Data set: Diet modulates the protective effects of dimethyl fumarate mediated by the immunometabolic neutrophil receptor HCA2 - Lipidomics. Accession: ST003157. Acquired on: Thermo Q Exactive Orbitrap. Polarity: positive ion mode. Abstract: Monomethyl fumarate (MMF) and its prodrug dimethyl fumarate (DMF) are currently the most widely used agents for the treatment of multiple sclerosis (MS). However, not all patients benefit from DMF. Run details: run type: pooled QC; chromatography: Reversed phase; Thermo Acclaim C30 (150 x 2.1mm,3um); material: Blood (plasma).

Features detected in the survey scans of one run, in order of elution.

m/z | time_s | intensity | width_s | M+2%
589.3076 | 76 | 6.0e6 | 9 | -
1016.5429 | 76 | 5.8e6 | 9 | -
437.2321 | 76 | 5.4e6 | 12 | -
608.8429 | 76 | 5.4e6 | 12 | -
613.3353 | 76 | 4.4e6 | 9 | -
558.9942 | 76 | 4.3e6 | 12 | -
1150.6716 | 76 | 4.1e6 | 21 | -
569.3099 | 76 | 4.0e6 | 12 | -
740.3944 | 76 | 3.8e6 | 14 | -
880.9847 | 76 | 3.3e6 | 17 | -
824.4783 | 76 | 3.3e6 | 18 | -
550.9609 | 76 | 2.7e6 | 12 | -
562.8411 | 76 | 2.2e6 | 17 | -
1259.6495 | 78 | 1.4e7 | 9 | -
1287.7035 | 78 | 1.4e7 | 14 | -
1199.6504 | 78 | 1.3e7 | 12 | -
1243.6772 | 78 | 1.3e7 | 14 | -
1347.7038 | 78 | 1.3e7 | 9 | 38
941.5153 | 78 | 1.3e7 | 9 | -
1215.6248 | 78 | 1.2e7 | 9 | -
1331.7300 | 78 | 1.2e7 | 14 | -
1479.7801 | 78 | 1.2e7 | 9 | -
1155.6265 | 78 | 1.2e7 | 12 | -
1523.8054 | 78 | 1.1e7 | 9 | -
619.3069 | 78 | 1.1e7 | 9 | -
1551.8574 | 78 | 9.8e6 | 14 | -
1463.8058 | 78 | 9.6e6 | 14 | -
1171.5988 | 78 | 9.2e6 | 9 | -
1127.5733 | 78 | 8.9e6 | 9 | -
1611.8574 | 78 | 8.2e6 | 12 | -
1111.5992 | 78 | 7.9e6 | 9 | -
785.4084 | 78 | 7.0e6 | 9 | -
1067.5718 | 78 | 6.5e6 | 12 | -
829.4333 | 78 | 5.9e6 | 12 | -
1595.8832 | 78 | 5.6e6 | 14 | -
305.1543 | 78 | 5.6e6 | 10 | -
1481.7848 | 78 | 5.1e6 | 12 | -
757.3562 | 78 | 4.6e6 | 12 | -
895.0115 | 78 | 2.6e6 | 13 | -
721.9175 | 78 | 1.8e6 | 20 | -
836.9593 | 81 | 6.3e6 | 17 | -
638.8426 | 81 | 5.2e6 | 12 | -
660.8559 | 81 | 4.1e6 | 15 | -
741.3838 | 81 | 3.8e6 | 9 | -
936.5606 | 81 | 3.4e6 | 17 | -
578.6595 | 81 | 3.2e6 | 17 | -
736.4282 | 81 | 3.1e6 | 20 | -
563.9840 | 81 | 2.8e6 | 14 | -
538.2759 | 83 | 3.4e6 | 16 | -
805.9866 | 83 | 2.8e6 | 11 | -
685.9045 | 83 | 2.4e6 | 8 | -
315.0771 | 85 | 6.1e6 | 11 | -
584.3523 | 85 | 3.9e6 | 8 | -
892.5339 | 85 | 3.0e6 | 8 | -
871.5241 | 85 | 2.8e6 | 8 | -
560.2594 | 85 | 2.6e6 | 8 | -
515.1561 | 85 | 1.7e6 | 8 | -
331.0420 | 88 | 4.4e6 | 13 | -
293.0954 | 88 | 3.7e6 | 13 | -
480.2740 | 88 | 3.2e6 | 11 | -
462.2632 | 88 | 3.2e6 | 11 | -
533.3212 | 88 | 3.0e6 | 11 | -
266.1702 | 88 | 1.3e6 | 9 | -
471.1843 | 91 | 3.8e6 | 11 | -
443.2371 | 91 | 3.3e6 | 13 | -
842.5334 | 91 | 1.2e6 | 13 | -
387.2708 | 91 | 1.1e6 | 8 | -
302.0172 | 91 | 1.1e6 | 24 | -
779.3325 | 91 | 1.0e6 | 11 | -
820.5197 | 91 | 1.0e6 | 11 | -
369.2606 | 91 | 9.6e5 | 11 | -
930.5840 | 91 | 5.6e5 | 13 | -
641.0761 | 91 | 4.8e5 | 13 | -
277.2140 | 91 | 4.2e5 | 17 | -
504.1680 | 94 | 1.1e7 | 11 | 37
427.2633 | 94 | 8.6e6 | 13 | -
501.2858 | 94 | 4.2e6 | 10 | -
490.1934 | 94 | 3.7e6 | 11 | 59
512.3312 | 94 | 2.6e6 | 10 | -
495.1486 | 94 | 1.8e6 | 11 | -
250.1756 | 94 | 1.7e6 | 11 | -
321.2398 | 94 | 1.4e6 | 7 | -
864.5461 | 94 | 1.3e6 | 13 | -
467.2691 | 94 | 1.2e6 | 11 | -
464.2798 | 94 | 1.1e6 | 13 | -
497.1456 | 94 | 1.0e6 | 11 | -
511.1224 | 94 | 9.3e5 | 11 | -
279.0915 | 94 | 7.8e5 | 7 | -
295.2246 | 94 | 7.1e5 | 19 | -
310.2329 | 94 | 5.9e5 | 10 | -
533.1224 | 94 | 5.0e5 | 10 | -
531.1253 | 94 | 4.3e5 | 7 | -
626.7359 | 94 | 4.1e5 | 10 | -
887.5626 | 94 | 3.9e5 | 10 | -
494.1874 | 94 | 3.8e5 | 7 | -
612.0605 | 94 | 3.3e5 | 12 | -
324.1291 | 94 | 3.0e5 | 10 | -
597.3855 | 94 | 2.9e5 | 10 | -
353.2272 | 96 | 2.2e6 | 15 | -
302.1476 | 96 | 1.6e6 | 13 | -
389.1544 | 96 | 1.4e6 | 13 | -
289.1050 | 96 | 1.2e6 | 12 | -
369.2012 | 96 | 8.1e5 | 13 | -
335.1464 | 96 | 8.1e5 | 10 | -
536.3311 | 96 | 7.0e5 | 18 | -
405.1281 | 96 | 6.8e5 | 10 | -
871.3344 | 96 | 4.6e5 | 12 | -
482.2901 | 96 | 4.5e5 | 10 | -
873.3334 | 96 | 3.5e5 | 12 | -
822.0276 | 96 | 2.8e5 | 11 | -
605.1223 | 99 | 8.1e5 | 11 | 34
587.1513 | 99 | 7.0e5 | 11 | 87
603.1254 | 99 | 6.5e5 | 13 | -
518.3210 | 99 | 2.9e5 | 9 | -
591.1449 | 99 | 2.5e5 | 11 | -
582.1961 | 102 | 2.9e6 | 13 | 89
316.1633 | 102 | 1.3e6 | 11 | -
753.4717 | 102 | 1.1e6 | 25 | -
586.1897 | 102 | 7.9e5 | 13 | -
538.3473 | 102 | 6.5e5 | 13 | -
435.2115 | 102 | 5.2e5 | 11 | -
301.0960 | 102 | 4.1e5 | 11 | -
620.1699 | 102 | 3.7e5 | 11 | -
303.1206 | 102 | 3.5e5 | 10 | -
618.1724 | 102 | 3.4e5 | 12 | -
856.0435 | 102 | 3.3e5 | 18 | -
471.2643 | 102 | 3.1e5 | 9 | -
734.3848 | 102 | 2.8e5 | 13 | -
415.2087 | 102 | 2.8e5 | 11 | -
419.2374 | 102 | 2.8e5 | 12 | -
437.1907 | 102 | 2.7e5 | 8 | -
625.1256 | 102 | 2.6e5 | 11 | -
344.2771 | 104 | 2.8e6 | 11 | -
425.2269 | 104 | 2.1e6 | 12 | -
761.3225 | 104 | 6.3e5 | 12 | -
560.3304 | 104 | 5.5e5 | 23 | -
368.2769 | 104 | 3.9e5 | 12 | -
453.1646 | 104 | 2.9e5 | 8 | -
900.0690 | 104 | 2.7e5 | 20 | -
739.3401 | 104 | 2.6e5 | 11 | -
756.3667 | 104 | 2.5e5 | 10 | -
409.2533 | 105 | 2.2e6 | 12 | -
379.1279 | 105 | 1.6e6 | 12 | -
343.2931 | 105 | 3.4e5 | 8 | -
611.3131 | 105 | 3.3e5 | 10 | -
877.5546 | 105 | 3.2e5 | 26 | -
365.2751 | 105 | 2.9e5 | 7 | -
542.3180 | 105 | 2.9e5 | 11 | -
650.4198 | 105 | 2.7e5 | 32 | -
358.1986 | 107 | 9.5e5 | 10 | -
403.1827 | 107 | 3.3e5 | 11 | -
943.5913 | 107 | 3.1e5 | 16 | -
697.1247 | 107 | 2.7e5 | 11 | -
462.2558 | 108 | 3.4e6 | 13 | -
478.2298 | 108 | 1.6e6 | 11 | -
676.1953 | 108 | 1.3e6 | 13 | 57
674.1983 | 108 | 1.2e6 | 13 | -
422.2634 | 108 | 6.1e5 | 11 | -
367.2428 | 108 | 4.5e5 | 11 | -
636.1619 | 108 | 4.3e5 | 11 | -
769.4440 | 108 | 3.2e5 | 16 | -
411.2692 | 108 | 2.8e5 | 16 | -
680.4396 | 108 | 2.7e5 | 36 | -
712.1722 | 108 | 2.5e5 | 10 | -
540.3625 | 110 | 6.1e5 | 12 | -
355.2604 | 110 | 3.6e5 | 11 | -
878.5635 | 111 | 4.3e5 | 43 | -
650.7550 | 111 | 2.9e5 | 16 | -
394.2922 | 111 | 2.7e5 | 12 | -
370.2923 | 113 | 1.2e6 | 11 | -
900.5756 | 113 | 4.5e5 | 46 | -
834.5362 | 113 | 4.2e5 | 23 | -
665.0960 | 113 | 3.1e5 | 14 | -
337.2323 | 113 | 2.7e5 | 14 | -
466.2895 | 115 | 7.0e5 | 12 | -
679.4344 | 115 | 3.8e5 | 32 | -
534.3152 | 115 | 3.7e5 | 12 | -
335.2166 | 117 | 2.4e6 | 11 | -
351.1905 | 117 | 1.2e6 | 11 | -
768.1974 | 117 | 5.9e5 | 12 | 62
413.2843 | 117 | 3.8e5 | 12 | -
766.1996 | 117 | 3.0e5 | 14 | -
857.0519 | 119 | 3.7e5 | 34 | -
835.0386 | 119 | 3.2e5 | 36 | -
439.2746 | 121 | 2.6e6 | 10 | -
396.3078 | 121 | 3.5e5 | 12 | -
492.3062 | 126 | 1.3e6 | 21 | -
305.2453 | 128 | 5.5e5 | 11 | -
536.3316 | 128 | 4.8e5 | 19 | -
566.3212 | 130 | 2.4e6 | 10 | -
580.2768 | 130 | 7.0e5 | 13 | -
588.3026 | 130 | 3.7e5 | 11 | -
514.2884 | 130 | 3.6e5 | 13 | -
665.4309 | 130 | 2.9e5 | 34 | -
866.5350 | 130 | 2.5e5 | 8 | -
455.2701 | 132 | 1.2e7 | 11 | 4
372.3086 | 132 | 3.6e6 | 11 | -
564.3030 | 132 | 2.2e6 | 13 | -
394.3291 | 132 | 1.7e6 | 13 | -
505.2298 | 132 | 5.5e5 | 9 | -
